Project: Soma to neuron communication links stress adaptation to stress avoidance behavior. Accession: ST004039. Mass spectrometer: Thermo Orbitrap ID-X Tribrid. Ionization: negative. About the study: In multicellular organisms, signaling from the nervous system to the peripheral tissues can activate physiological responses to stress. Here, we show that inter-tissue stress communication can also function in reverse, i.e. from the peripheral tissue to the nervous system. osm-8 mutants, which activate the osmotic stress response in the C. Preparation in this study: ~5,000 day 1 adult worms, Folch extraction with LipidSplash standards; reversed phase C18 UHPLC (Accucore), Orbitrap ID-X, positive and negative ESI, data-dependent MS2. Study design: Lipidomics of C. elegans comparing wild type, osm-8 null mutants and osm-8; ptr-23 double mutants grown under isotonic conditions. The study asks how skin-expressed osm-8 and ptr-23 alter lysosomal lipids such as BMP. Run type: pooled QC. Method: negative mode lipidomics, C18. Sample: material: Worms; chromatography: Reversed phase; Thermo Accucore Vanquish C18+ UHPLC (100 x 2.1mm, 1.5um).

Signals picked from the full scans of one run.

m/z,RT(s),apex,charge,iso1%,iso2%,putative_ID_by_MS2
697.5042,752,2.1e6,1,44,13,
790.5378,752,5.7e5,1,55,13,PE 40:6; C45H78NO8P [M-H]-
764.5228,755,1.7e7,1,47,12,
709.5509,757,4.5e5,1,43,-,
817.6400,758,2.1e6,1,48,15,
659.4888,760,8.9e5,1,44,10,
880.6059,763,2.7e6,1,56,17,PC 39:5; C47H84NO8P [M+CH3COO]-
740.5229,763,1.3e6,1,44,12,PE 36:3; C41H76NO8P [M-H]-
766.5386,766,2.0e6,1,48,14,
702.5072,766,8.6e5,1,40,-,
778.5382,769,9.7e5,1,49,15,PE 39:5; C44H78NO8P [M-H]-
756.5539,770,7.6e5,1,53,13,C42H80NO8P [M-H]-
814.5592,770,5.5e5,1,54,17,
728.5229,773,5.9e6,1,44,11,
868.6059,773,6.5e5,1,56,17,PC 38:4; C46H84NO8P [M+CH3COO]-
687.5774,775,6.1e6,1,44,12,
690.5072,775,1.4e6,1,42,10,PE 32:0; C37H74NO8P [M-H]-
690.5516,775,5.6e5,1,41,-,
367.3578,776,1.2e6,1,27,-,
752.5226,778,8.3e5,1,46,14,PE 37:4; C42H76NO8P [M-H]-
784.5488,781,7.8e5,1,55,-,
856.6059,784,4.9e6,1,54,18,PC 37:3; C45H84NO8P [M+CH3COO]-
702.5073,784,4.0e6,1,41,11,
596.5257,784,9.6e5,1,46,11,C34H67NO3 [M+CH3COO]-
818.5907,787,2.6e6,1,50,15,
728.5229,789,6.5e6,1,47,11,PE 35:2; C40H76NO8P [M-H]-
723.5199,789,1.4e6,1,48,-,
775.5484,790,6.0e6,1,46,14,PG 36:1; C42H81O10P [M-H]-
844.6060,792,1.2e7,1,52,15,PC 36:2; C44H84NO8P [M+CH3COO]-
740.5228,799,1.9e6,1,47,13,PE 36:3; C41H76NO8P [M-H]-
690.5073,802,5.2e5,1,42,-,PE 32:0; C37H74NO8P [M-H]-
367.3578,805,4.5e6,1,24,3,
457.4258,807,6.2e5,1,28,-,
778.5381,808,1.4e6,1,50,13,PE 39:5; C44H78NO8P [M-H]-
786.5643,808,7.2e5,1,49,15,
762.5433,808,4.8e5,1,52,-,C44H78NO7P [M-H]-
852.6110,808,4.2e5,1,47,15,
495.4777,810,1.5e6,1,32,6,
868.6058,811,4.9e5,1,63,-,PC 38:4; C46H84NO8P [M+CH3COO]-
754.5382,816,1.7e6,1,48,11,
766.5382,819,3.4e6,1,50,13,
770.5695,819,8.7e5,1,47,14,C43H82NO8P [M-H]-
818.5905,819,7.1e5,1,50,14,
802.5592,819,5.7e5,1,53,12,
844.6058,820,3.2e6,1,51,-,PC 36:2; C44H84NO8P [M+CH3COO]-
870.6214,820,2.6e6,1,56,16,PC 38:3; C46H86NO8P [M+CH3COO]-
713.2880,820,6.3e5,1,34,-,
710.3135,820,5.8e5,1,28,-,
776.5799,820,4.7e5,1,52,-,
685.5042,822,1.6e6,1,47,14,
882.6213,825,3.0e6,1,53,16,PC 39:4; C47H86NO8P [M+CH3COO]-
726.5435,827,4.7e5,1,48,12,C41H78NO7P [M-H]-
748.5278,828,1.6e7,1,45,12,C43H75NO7P-
754.5380,830,2.6e6,1,47,11,PE 37:3; C42H78NO8P [M-H]-
778.5380,834,1.5e6,1,51,12,PE 39:5; C44H78NO8P [M-H]-
806.5904,834,4.9e5,1,50,-,PC 33:0; C41H82NO8P [M+CH3COO]-
742.5386,836,1.7e7,1,45,12,
716.5229,836,8.5e6,1,44,11,
832.6063,839,3.0e6,1,48,14,
301.1660,840,6.2e6,1,12,6,
361.1868,840,9.8e5,1,15,-,C17H29O8-
727.4096,840,4.4e5,1,63,25,
844.6059,846,6.8e6,1,50,15,PC 36:2; C44H84NO8P [M+CH3COO]-
756.5541,851,1.1e6,1,50,12,
724.5280,851,7.0e5,1,46,-,C41H75NO7P-
766.5382,854,2.4e6,1,46,13,C43H78NO8P [M-H]-
750.5433,855,4.2e6,1,49,13,C43H78NO7P [M-H]-
833.6376,857,3.6e6,1,53,15,
782.5562,857,7.1e5,1,47,13,
716.5227,860,2.8e6,1,44,11,
685.5981,860,2.8e6,1,45,10,
381.3734,860,1.2e6,1,30,-,
768.5541,860,1.1e6,1,45,22,
800.5797,860,4.8e5,1,47,14,C44H84NO9P [M-H]-
858.6215,862,1.5e6,1,52,14,PC 37:2; C45H86NO8P [M+CH3COO]-
832.6062,862,1.2e6,1,50,14,
699.5775,863,2.3e7,1,45,11,
702.5518,863,4.9e5,1,48,16,
673.5043,865,7.1e5,1,48,-,
699.5199,866,8.0e6,1,49,12,
780.5537,866,1.4e6,1,44,-,
724.5279,869,1.7e6,1,46,-,C41H76NO7P [M-H]-
870.6214,869,8.5e5,1,50,15,PC 38:3; C46H86NO8P [M+CH3COO]-
712.5279,871,1.4e6,1,41,7,C40H76NO7P [M-H]-
742.5385,872,1.1e7,1,45,13,
704.5229,874,2.4e6,1,41,10,PE 33:0; C38H76NO8P [M-H]-
758.5695,874,1.1e6,1,44,11,C42H81NO8P-
557.4783,875,1.8e6,1,36,6,
730.5387,877,1.4e7,1,42,11,
786.5644,877,5.9e6,1,50,13,
865.6637,877,1.8e6,1,44,15,
761.5693,877,4.4e5,1,54,-,
820.6063,878,4.2e5,1,48,-,PC 34:0; C42H84NO8P [M+CH3COO]-
687.5198,881,5.0e5,-,-,-,
750.5432,883,4.5e6,1,49,12,C43H78NO7P [M-H]-
381.3734,884,3.1e6,1,24,5,
605.4784,884,6.1e5,1,41,-,
725.5355,884,4.3e5,-,-,-,
858.6217,886,1.8e7,1,50,16,PC 37:2; C45H86NO8P [M+CH3COO]-
832.6062,886,1.4e6,1,55,15,PC 35:1; C43H84NO8P [M+CH3COO]-
610.5410,886,8.7e5,1,44,-,C35H69NO3 [M+CH3COO]-
940.6242,887,4.4e5,1,51,16,
699.5774,892,2.8e6,1,45,12,C41H79O8-
714.5434,894,1.7e6,1,43,12,C40H77NO7P-
762.5433,895,1.6e6,1,50,16,C44H78NO7P [M-H]-
730.5385,897,6.4e6,1,43,10,
788.5800,897,2.4e6,1,48,13,
713.5567,897,2.1e6,1,40,35,
845.6709,898,1.9e6,1,54,16,SM 41:1;O2; C46H93N2O6P [M+HCOO]-
792.5537,898,1.9e6,1,57,13,
776.5799,898,4.6e5,1,44,-,
595.5416,900,1.4e6,1,38,9,C36H71N2O4-
726.5436,901,3.5e6,1,48,12,C41H77NO7P-
675.5197,901,5.0e5,1,56,-,
738.5435,901,4.9e5,1,50,11,C42H77NO7P-
768.5539,903,3.7e6,1,50,13,
817.6430,904,2.4e6,1,51,15,C45H90N2O8P-
752.5588,904,1.8e6,1,50,13,
784.5851,904,7.3e5,1,53,13,C44H84NO8P [M-H]-
687.5199,906,1.8e6,1,44,11,
884.6372,906,1.2e6,1,54,18,PC 39:3; C47H88NO8P [M+CH3COO]-
872.6371,906,9.4e5,1,56,19,PC 38:2; C46H88NO8P [M+CH3COO]-
748.3854,906,7.9e5,1,34,-,
713.5932,906,4.3e5,1,44,-,
700.5280,907,1.5e6,-,-,-,C39H76NO7P [M-H]-
750.5434,910,6.6e6,1,46,-,
718.5386,912,1.6e6,1,42,11,PE 34:0; C39H78NO8P [M-H]-
715.6087,913,7.1e6,1,48,13,C42H83O8-
740.5593,913,3.3e6,1,50,12,
718.5831,913,7.7e5,1,38,12,
728.5593,916,3.7e6,1,46,9,C41H80NO7P [M-H]-
701.5351,916,1.3e6,-,-,-,
742.5387,916,4.7e5,1,69,-,
764.5589,916,4.4e5,1,46,-,C44H79NO7P-
756.5539,918,1.8e7,1,47,13,
847.6530,918,1.8e7,1,50,15,
571.4940,918,3.1e6,1,39,7,
830.6353,918,2.5e6,1,52,14,C44H85NO9 [M+CH3COO]-
770.6131,918,4.2e5,1,46,-,
730.5386,919,9.6e6,1,44,11,
846.6215,921,3.5e6,1,53,14,PC 36:1; C44H86NO8P [M+CH3COO]-
700.5280,921,5.1e5,-,-,-,
687.5199,924,1.6e6,-,-,-,
702.5435,925,2.8e6,1,45,10,
395.3890,927,3.4e6,1,28,4,
715.5752,927,6.2e5,1,42,-,
726.5439,929,2.7e7,1,44,11,C41H78NO7P [M-H]-
808.5464,929,7.5e5,1,41,17,
663.5201,929,7.5e5,1,44,8,
1454.0956,929,6.5e5,1,91,54,C82H155N2O14P2-
800.5800,929,6.2e5,1,42,-,C44H84NO9P [M-H]-
768.5540,929,4.5e5,1,50,-,PE 38:3; C43H80NO8P [M-H]-
718.5387,930,7.5e5,1,46,-,PE 34:0; C39H78NO8P [M-H]-
862.6612,932,1.8e6,1,52,17,C47H92NO12-
752.5589,932,1.6e6,1,50,-,C43H80NO7P [M-H]-
802.6398,932,4.8e5,1,57,-,C45H88NO10-
688.5280,933,2.4e6,1,44,9,C38H75NO7P-
879.6795,933,6.6e5,1,53,16,
771.6348,933,4.9e5,1,55,-,
782.5697,936,7.6e5,1,50,15,
872.6372,938,1.4e6,1,47,18,PC 38:2; C46H88NO8P [M+CH3COO]-
745.5859,938,1.3e6,1,44,12,C41H82N2O7P-
764.5590,938,4.2e5,1,51,-,
702.5427,939,1.1e6,1,41,-,C39H77NO7P-
794.5695,939,7.9e5,1,55,16,PE 40:4; C45H82NO8P [M-H]-
766.5752,939,4.2e5,1,41,15,
701.5355,941,8.5e5,-,-,-,
754.5752,941,4.6e5,1,44,11,C43H82NO7P [M-H]-
313.0783,942,4.9e5,-,-,-,
713.5355,944,4.7e6,-,-,-,
967.6948,944,4.8e5,1,58,-,
728.5594,945,3.2e7,1,44,11,
770.5693,945,2.3e6,1,43,14,PE 38:2; C43H82NO8P [M-H]-
741.3193,945,1.9e6,1,33,-,
738.3448,945,1.4e6,1,38,6,
810.5619,945,9.0e5,1,46,15,
1458.1264,945,8.8e5,1,96,-,C82H159N2O14P2-
485.4571,945,7.2e5,1,38,-,
395.3890,947,6.6e6,1,29,3,
690.5435,948,1.4e6,1,41,13,C38H77NO7P-
806.5693,948,5.8e5,1,56,15,PE 41:5; C46H82NO8P [M-H]-
1474.1211,948,5.7e5,1,95,47,
744.5542,950,1.9e7,1,43,11,
654.5674,950,2.5e6,1,39,6,C39H76NO6-
740.5591,950,1.5e6,1,38,-,C42H79NO7P-
594.5461,950,8.5e5,1,33,-,C37H72NO4-
826.5568,950,4.4e5,1,50,17,
714.5435,951,8.7e6,1,47,9,C40H78NO7P [M-H]-
861.6690,951,6.9e5,1,47,-,C47H94N2O9P-
834.6217,951,6.7e5,1,54,13,PC 35:0; C43H86NO8P [M+CH3COO]-
752.5589,953,9.3e6,1,46,13,
699.5410,953,1.9e6,1,46,11,
872.6370,954,3.8e6,1,54,14,PC 38:2; C46H88NO8P [M+CH3COO]-
689.5356,954,5.1e5,-,-,-,
831.6587,957,1.4e7,1,50,15,
686.5934,957,2.7e6,1,44,12,C40H80NO7-
626.5722,957,1.4e6,1,42,11,
677.5356,959,1.3e6,1,45,13,
681.6032,959,9.0e5,1,50,-,
913.6613,959,5.5e5,1,55,18,
695.5825,960,3.7e6,1,45,13,C42H79O7-
764.5590,960,6.1e5,1,49,-,
794.5695,962,4.4e5,1,39,-,PE 40:4; C45H82NO8P [M-H]-
742.5755,963,1.5e6,1,43,-,
713.6296,965,1.8e6,1,41,13,
844.6508,966,2.2e7,1,52,15,C47H90NO11-
727.6087,966,9.8e6,1,50,13,C43H83O8-
716.5600,966,5.5e6,1,43,10,C40H80NO7P [M-H]-
784.6292,966,3.4e6,1,47,14,C45H86NO9-
847.6250,966,2.1e6,1,55,17,
730.5832,966,9.4e5,1,49,-,
820.6065,966,7.2e5,1,49,38,
926.6536,966,6.8e5,1,62,19,
861.6687,968,5.0e6,1,54,14,C47H94N2O9P-
740.5593,968,2.4e6,1,49,-,
714.5438,970,8.0e6,1,45,-,C40H78NO7P [M-H]-
754.5747,971,3.2e6,1,49,13,C43H82NO7P [M-H]-
701.5358,974,1.3e7,1,47,12,
729.5910,974,3.0e6,1,46,11,C41H82N2O6P-
770.5695,976,3.5e6,1,49,14,PE 38:2; C43H82NO8P [M-H]-
713.6294,976,1.8e6,1,47,-,
732.5542,977,1.5e6,1,44,12,
699.5411,977,1.3e6,1,45,-,
758.5695,977,1.1e6,1,50,-,PE 37:1; C42H82NO8P [M-H]-
876.6768,977,7.1e5,1,54,-,C48H94NO12-
893.6950,980,2.4e6,1,54,17,
651.5201,980,1.4e6,1,47,11,
742.5750,982,1.7e7,1,45,12,
409.4048,982,1.5e7,1,30,4,
646.5640,982,1.6e6,1,43,9,
886.6529,982,6.8e5,1,57,19,PC 39:2; C47H90NO8P [M+CH3COO]-
824.5777,982,6.2e5,1,41,14,
704.5548,982,4.3e5,-,-,-,
860.6372,983,1.6e6,1,61,17,PC 37:1; C45H88NO8P [M+CH3COO]-
715.5510,983,6.4e5,-,-,-,
716.5594,985,1.3e7,1,41,10,
832.6425,985,7.6e5,1,62,19,C44H88NO7P [M+CH3COO]-
798.5621,985,5.8e5,1,48,15,
754.5746,991,2.4e6,1,51,-,
741.5877,991,1.3e6,1,29,-,
820.5851,991,8.9e5,1,46,12,PE 42:5; C47H84NO8P [M-H]-
833.6738,991,8.0e5,1,50,13,
758.5693,992,2.1e6,1,45,-,PE 37:1; C42H82NO8P [M-H]-
638.5724,992,1.8e6,1,45,-,
668.5830,994,2.8e7,1,44,10,C40H78NO6-
608.5619,994,8.7e6,1,44,10,C38H74NO4-
671.5575,994,5.5e6,1,43,9,
644.5386,994,1.3e6,1,38,32,
768.5438,994,1.1e6,1,65,16,
313.0783,994,7.6e5,-,-,-,C11H21O6S2-
722.5543,994,5.1e5,1,50,-,
728.5593,995,8.5e7,1,44,11,C41H80NO7P [M-H]-
1458.1263,995,4.0e6,1,89,49,C82H159N2O14P2-
1338.1283,995,2.0e6,1,84,42,
875.6843,995,1.8e6,-,-,-,
810.5620,995,1.3e6,1,56,17,
796.5846,995,7.3e5,1,35,-,PE 40:3; C45H84NO8P [M-H]-
766.5745,995,5.2e5,1,39,-,
768.5907,997,5.1e5,1,45,-,
776.4165,998,1.1e6,1,35,-,
409.4046,998,9.4e5,1,30,-,
709.5980,1000,7.7e5,1,51,-,C43H81O7-
1370.1546,1000,6.6e5,1,94,49,
700.6092,1002,2.1e7,1,44,12,C41H82NO7-
640.5880,1002,9.5e6,1,40,10,C39H78NO5-
703.5835,1002,3.4e6,1,45,11,
845.6739,1002,3.1e6,1,55,16,
800.5704,1002,1.3e6,1,57,18,
676.5646,1002,1.2e6,1,47,30,C39H79ClNO5-
762.6244,1002,7.2e5,1,50,-,
782.6119,1002,5.8e5,1,49,-,
786.6456,1002,4.5e5,1,50,-,
623.5728,1003,2.1e6,1,44,10,C38H75N2O4-
756.5904,1003,1.9e6,1,47,-,
817.5589,1003,1.1e6,1,51,16,
715.5510,1003,7.4e5,-,-,-,
784.5850,1003,7.3e5,1,58,-,
665.5358,1005,2.0e6,1,42,12,
758.5694,1006,4.8e6,1,45,12,PE 37:1; C42H82NO8P [M-H]-
744.5903,1006,7.4e5,1,51,-,
858.6661,1008,3.5e6,1,55,17,C48H92NO11-
754.5746,1008,2.9e6,1,49,-,C43H82NO7P [M-H]-
798.6439,1008,4.6e5,1,69,-,C46H88NO9-
730.5750,1009,6.0e7,1,46,11,C41H82NO7P [M-H]-
1462.1575,1009,2.1e6,1,91,43,C82H163N2O14P2-
812.5775,1009,9.7e5,1,46,12,
668.5830,1009,8.8e5,1,44,-,
875.6842,1011,7.6e6,1,54,14,
529.4622,1011,1.2e6,1,40,-,
599.5253,1015,1.9e6,1,41,10,
784.5851,1015,1.7e6,1,51,14,PE 39:2; C44H84NO8P [M-H]-
715.5513,1015,7.4e5,-,-,-,
743.6064,1015,5.0e5,1,43,12,
890.6924,1017,3.4e6,1,57,16,C49H96NO12-
830.6709,1017,7.7e5,1,51,-,C47H92NO10-
691.5512,1018,6.6e5,1,47,15,
716.5589,1020,1.7e6,1,46,11,
682.5984,1020,1.4e6,1,46,-,C41H80NO6-
907.7108,1020,8.5e5,1,55,15,
622.5773,1020,4.5e5,-,-,-,C39H76NO4-
756.5903,1021,3.9e6,1,49,13,
679.5512,1021,1.8e6,1,46,10,
773.6167,1023,6.0e5,1,44,-,C43H87N2O7P [M-H]-
640.5882,1024,5.9e5,1,44,-,
423.4203,1027,1.2e6,1,28,-,
703.5511,1027,1.1e6,1,46,-,
859.6897,1027,6.9e5,1,52,-,C48H96N2O8P-
653.5358,1027,6.2e5,1,45,11,
772.5850,1029,6.4e6,1,51,12,
769.3502,1029,3.0e6,1,38,-,
742.5748,1030,1.1e7,1,47,11,
766.3758,1030,3.9e6,1,39,6,
872.6817,1030,3.0e6,1,53,16,C49H94NO11-
718.5747,1030,1.7e6,1,44,10,
685.5418,1030,8.6e5,1,42,-,
812.6601,1030,4.5e5,-,-,-,C47H90NO9-
824.5778,1030,4.3e5,1,58,-,
652.5881,1032,7.3e6,1,50,11,
889.7000,1032,1.5e6,1,51,-,C49H98N2O9P-
1366.1597,1032,1.2e6,1,96,40,
655.5627,1032,4.9e5,1,46,-,
682.5985,1033,1.1e8,1,45,9,C41H80NO6-
622.5774,1033,3.0e7,1,42,9,
685.5728,1033,1.2e7,1,46,9,
723.6135,1033,1.2e7,1,52,13,C44H83O7-
1306.1834,1033,2.5e6,1,88,47,
658.5542,1033,2.4e6,1,51,25,
764.6013,1033,1.9e6,1,46,13,
744.6138,1033,1.7e6,1,49,13,
1347.1988,1033,1.4e6,1,102,51,
736.5698,1033,9.9e5,1,54,16,
668.5829,1033,9.2e5,1,43,-,C40H78NO6-
1246.1622,1033,6.3e5,1,123,59,
727.5721,1035,3.5e6,1,49,12,
782.5596,1035,3.1e6,1,57,14,
768.6346,1035,7.3e5,1,39,-,
313.0783,1035,4.6e5,-,-,-,
772.5368,1035,4.3e5,-,-,-,
739.6451,1038,6.4e5,1,44,-,
714.6247,1040,4.7e6,1,49,12,C40H81NO5 [M+CH3COO]-
859.6896,1040,2.1e6,1,57,18,C48H96N2O8P-
654.6036,1040,1.9e6,1,47,10,
717.5990,1040,9.6e5,1,46,-,
741.6610,1040,6.9e5,1,48,-,
755.6397,1041,7.3e6,1,53,16,
753.6237,1041,8.0e5,1,50,-,
872.6818,1043,1.5e7,1,56,17,C49H94NO11-
812.6600,1043,1.9e6,1,53,13,C47H90NO9-
772.5850,1043,1.8e6,1,49,13,PE 38:1; C43H84NO8P [M-H]-
423.4203,1043,1.7e6,1,29,-,
875.6562,1043,1.3e6,1,55,-,
527.4464,1043,1.1e6,1,37,-,
954.6846,1043,9.7e5,1,40,16,
848.6372,1043,5.8e5,1,61,34,
744.5908,1044,6.4e6,1,46,13,
742.5748,1044,3.9e6,1,50,-,
652.5881,1044,4.8e5,1,47,-,
889.6999,1046,2.4e6,1,56,18,
798.6008,1049,1.9e6,1,46,14,PE 40:2; C45H86NO8P [M-H]-
904.7082,1050,1.1e6,1,57,17,C50H98NO12-
727.5724,1053,3.4e6,1,47,7,
921.7265,1053,7.6e5,1,57,14,
770.6060,1053,4.3e5,1,49,11,
696.6142,1055,4.3e6,1,47,9,C42H82NO6-
636.5931,1055,1.1e6,1,46,-,
679.5512,1055,1.1e6,1,47,14,
699.5887,1055,1.0e6,1,51,10,
666.6038,1055,4.8e5,1,59,-,C41H80NO5-
744.5907,1056,5.4e6,1,48,12,
826.5934,1056,5.5e5,1,52,42,
654.6040,1059,2.4e6,1,43,11,C38H77NO3 [M+CH3COO]-
728.6405,1061,2.0e6,1,49,-,C41H83NO5 [M+CH3COO]-
731.6150,1061,5.3e5,1,47,-,
786.6009,1062,2.4e6,1,48,13,
886.6976,1062,1.6e6,1,59,-,C50H96NO11-
684.6143,1062,1.2e6,1,53,10,
756.5903,1064,2.1e6,1,51,13,
669.5783,1066,5.4e6,1,42,10,
642.5594,1066,1.1e6,1,37,24,
652.5881,1066,5.6e5,1,44,-,
720.5751,1066,4.5e5,1,41,-,
666.6040,1067,4.5e7,1,45,11,C41H80NO5-
696.6142,1067,3.1e7,1,47,11,C42H82NO6-
636.5930,1067,8.4e6,1,45,9,
699.5885,1067,4.2e6,1,49,14,
437.4360,1067,2.1e6,1,34,-,
766.5649,1067,1.7e6,1,57,16,
606.5821,1067,1.4e6,1,36,-,C39H76NO3-
672.5699,1067,1.3e6,1,40,22,
796.5754,1067,1.3e6,1,60,16,
778.6169,1067,1.3e6,1,48,-,
728.6194,1067,9.8e5,1,55,12,
758.6293,1067,8.7e5,1,43,23,
804.4480,1067,7.0e5,1,41,-,
1274.1937,1067,6.4e5,1,68,-,
1304.2041,1067,5.7e5,1,97,57,
748.6064,1067,4.8e5,1,58,-,
682.5986,1067,4.7e5,1,52,-,
750.5858,1067,4.5e5,1,49,-,
693.5668,1070,1.9e6,1,41,12,
